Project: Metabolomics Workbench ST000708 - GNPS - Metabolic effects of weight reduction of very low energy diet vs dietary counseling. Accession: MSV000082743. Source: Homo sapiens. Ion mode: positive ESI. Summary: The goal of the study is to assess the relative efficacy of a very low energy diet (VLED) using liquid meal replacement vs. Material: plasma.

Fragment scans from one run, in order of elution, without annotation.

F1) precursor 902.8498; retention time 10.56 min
ProductMz,rel_int
885.7814,100
603.5272,99
605.5419,72
602.5216,70
629.5422,67
604.5387,54
601.5126,54
628.5380,53
600.5065,34
552.5062,31
553.5087,26
579.5222,25
578.5214,22
607.5574,14

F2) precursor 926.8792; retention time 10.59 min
ProductMz,rel_int
653.5496,100
627.5335,92
909.7896,88
577.5179,88
625.5176,37
579.5328,24
603.5330,20
605.5484,16
315.2676,16
629.5502,10
313.2659,10
891.7778,8
297.2564,6
339.2879,6

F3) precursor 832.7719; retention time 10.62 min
ProductMz,rel_int
832.7626,100
559.5075,54
537.5231,30
815.7402,18
573.4893,15
535.5067,12
587.5411,11
561.5234,11
563.5409,10
575.4934,8
547.4711,4
533.4897,2

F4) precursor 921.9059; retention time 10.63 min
ProductMz,rel_int
88.1133,100
89.1168,10
650.5015,4

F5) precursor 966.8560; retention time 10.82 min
ProductMz,rel_int
884.7767,100
966.8470,40
619.5541,3

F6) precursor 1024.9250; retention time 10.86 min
ProductMz,rel_int
88.1113,100
964.7771,84
942.8018,56
88.1213,47
341.3142,17

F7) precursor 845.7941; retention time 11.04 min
ProductMz,rel_int
845.7921,100
589.5604,88
565.5577,43
563.5450,38
575.5045,16
577.5153,12
828.6624,6
591.5641,5
561.5198,5
743.6127,4
758.5740,4
473.3146,3

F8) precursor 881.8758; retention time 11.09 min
ProductMz,rel_int
580.5379,100
579.5309,55
608.5671,45
607.5657,18
552.5033,5

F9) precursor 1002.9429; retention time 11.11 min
ProductMz,rel_int
1002.9332,100
917.7678,12
920.8066,11
88.1125,11
984.9740,4
943.8102,2
991.8230,2
841.7303,1
100.1154,1

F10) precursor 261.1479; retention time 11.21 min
ProductMz,rel_int
98.9764,100
201.0311,45
141.0078,28
201.0686,23
99.9807,19
219.0768,19
88.1107,18
158.9997,16
160.0015,12
200.9666,9
160.0385,8
159.0250,8
159.0357,8
149.1277,8

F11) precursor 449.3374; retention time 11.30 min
ProductMz,rel_int
449.3414,100
59.0631,52
350.3485,11
58.8892,4
111.0430,3
389.2914,3
84.0876,2
149.0155,2

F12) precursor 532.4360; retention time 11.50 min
ProductMz,rel_int
515.4096,100
329.2162,53
515.3577,45
532.4377,40
143.0169,38
515.4307,35
55.0250,5
89.0065,5
297.1701,4
277.2497,4
161.0292,4
403.2313,4
347.2202,4
277.2138,3

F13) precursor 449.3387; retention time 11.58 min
ProductMz,rel_int
449.3428,100
59.0626,40
350.3433,2

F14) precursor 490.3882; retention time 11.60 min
ProductMz,rel_int
490.3873,100
100.1129,68
391.2787,11
83.0873,7
371.2456,4
149.0215,3
473.3563,3
473.3317,3
430.1573,3
455.3358,2

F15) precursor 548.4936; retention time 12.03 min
ProductMz,rel_int
419.3498,100
475.4138,93
149.0592,43
107.0490,22
167.0708,18
531.4617,9
163.1107,8
313.2382,8
513.3244,6
489.2664,6
273.1695,6
531.4873,6
219.1823,5
489.2539,4

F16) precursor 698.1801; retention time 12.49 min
ProductMz,rel_int
638.1590,100
698.1780,57
594.1678,18
521.1398,10
656.1577,3

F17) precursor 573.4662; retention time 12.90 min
ProductMz,rel_int
573.4656,100
59.0636,16
415.2724,7
413.2758,7

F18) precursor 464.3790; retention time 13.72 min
ProductMz,rel_int
464.3734,100
74.0981,68
447.1177,52
431.0903,41
343.0184,38
88.1121,13
447.3537,7
429.0887,6
341.0171,6
149.0260,5
207.0311,5
342.0155,4
147.0665,3
223.0593,2

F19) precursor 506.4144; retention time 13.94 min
ProductMz,rel_int
116.1434,100
506.4173,48
88.1125,25

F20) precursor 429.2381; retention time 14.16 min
ProductMz,rel_int
429.2402,100
368.9844,6
308.9561,3
88.1154,3
102.1289,3
264.9621,2
384.9886,2
383.3260,2
347.0122,2
368.9542,1
369.0076,1
89.1145,1

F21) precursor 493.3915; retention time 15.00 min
ProductMz,rel_int
102.1283,100
103.1315,27
476.2998,13
420.2393,8
364.1658,4
364.1832,4
308.1102,4
476.1913,4

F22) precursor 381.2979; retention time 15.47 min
ProductMz,rel_int
381.2963,100
260.9578,25
320.9364,5
102.1282,5
280.0958,5
320.9652,3
261.0294,3
88.1106,3
321.2084,2
363.0036,2
200.9711,2
321.0123,2
103.1289,2
320.9471,1

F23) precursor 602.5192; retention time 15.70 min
ProductMz,rel_int
602.5161,100
88.1126,67
212.1164,9
384.3171,3

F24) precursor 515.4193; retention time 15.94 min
ProductMz,rel_int
515.4127,100
329.2133,27
143.0159,19
414.2635,14
455.2220,13
413.2645,12
437.2115,8
88.1122,5
55.0209,4
115.0208,3
455.1482,3
89.0079,2
455.2686,1
102.1279,1

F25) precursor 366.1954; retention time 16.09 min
ProductMz,rel_int
279.0925,100
88.1130,47
201.0463,12
223.1060,8
282.1814,8
263.0195,5

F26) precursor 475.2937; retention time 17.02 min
ProductMz,rel_int
475.2937,100
363.1724,47
419.2400,37
307.1096,36
251.0474,22
415.1383,16
295.1917,13
363.2017,6
355.2214,6
414.9617,6
414.9916,6
415.2706,6
396.9262,3
353.1380,3

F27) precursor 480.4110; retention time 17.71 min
ProductMz,rel_int
88.1131,100
89.1156,38
445.3570,3

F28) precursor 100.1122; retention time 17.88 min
ProductMz,rel_int
55.0574,100
100.1135,86
83.0872,78
58.0684,5
53.0421,4

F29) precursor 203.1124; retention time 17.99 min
ProductMz,rel_int
82.9988,100
143.0549,84
101.0088,71
203.1116,29
143.0175,16
102.0931,10
101.9500,9
161.0644,5
101.9698,4

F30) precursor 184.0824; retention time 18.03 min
ProductMz,rel_int
82.9987,100
124.0225,56
143.0545,51
101.0076,45
184.0794,23
101.9505,12
111.0057,8
84.0792,8
142.0456,4
119.0167,4
143.0179,3

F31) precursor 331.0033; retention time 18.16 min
ProductMz,rel_int
331.0011,100
98.9847,99
252.9973,51
176.9890,45
314.1483,33
254.9929,22
149.0239,17
91.0552,15
174.9916,13
150.0252,12
206.0924,12
92.0586,8
80.9747,8

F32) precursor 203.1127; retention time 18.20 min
ProductMz,rel_int
82.9985,100
143.0553,83
101.0090,75
203.1116,29
143.0187,14
101.9504,8
102.0925,6
119.0274,4
161.9680,3
162.0057,3

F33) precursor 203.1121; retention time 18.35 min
ProductMz,rel_int
82.9972,100
101.0073,90
203.1093,67
143.0528,58
143.0209,35
101.9537,26
115.0538,9
111.0048,6
152.0612,4

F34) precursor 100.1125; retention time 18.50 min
ProductMz,rel_int
55.0572,100
100.1144,80
83.0877,70

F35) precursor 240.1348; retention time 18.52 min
ProductMz,rel_int
240.1333,100
127.0857,67
85.0412,31
198.0844,13
198.1227,7
155.0896,5
177.0471,4
149.0206,3
177.0758,3
156.0438,3
223.1401,3
180.9863,2
164.0768,2

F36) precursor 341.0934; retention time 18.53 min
ProductMz,rel_int
341.0929,100
132.9310,13
280.9980,11
220.9402,10
214.9533,10
152.0597,9
252.8774,7
174.9702,6
247.0433,5
238.8838,5
236.9788,5
228.0961,5
196.9394,5
296.9525,4

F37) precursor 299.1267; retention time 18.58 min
ProductMz,rel_int
187.0011,100
130.9388,73
299.1251,70
243.0631,48
216.9486,18
96.9508,16
257.9656,11
152.9140,9
153.0103,8
254.8659,8
256.9641,7
180.9787,7
280.9639,6
136.9203,6
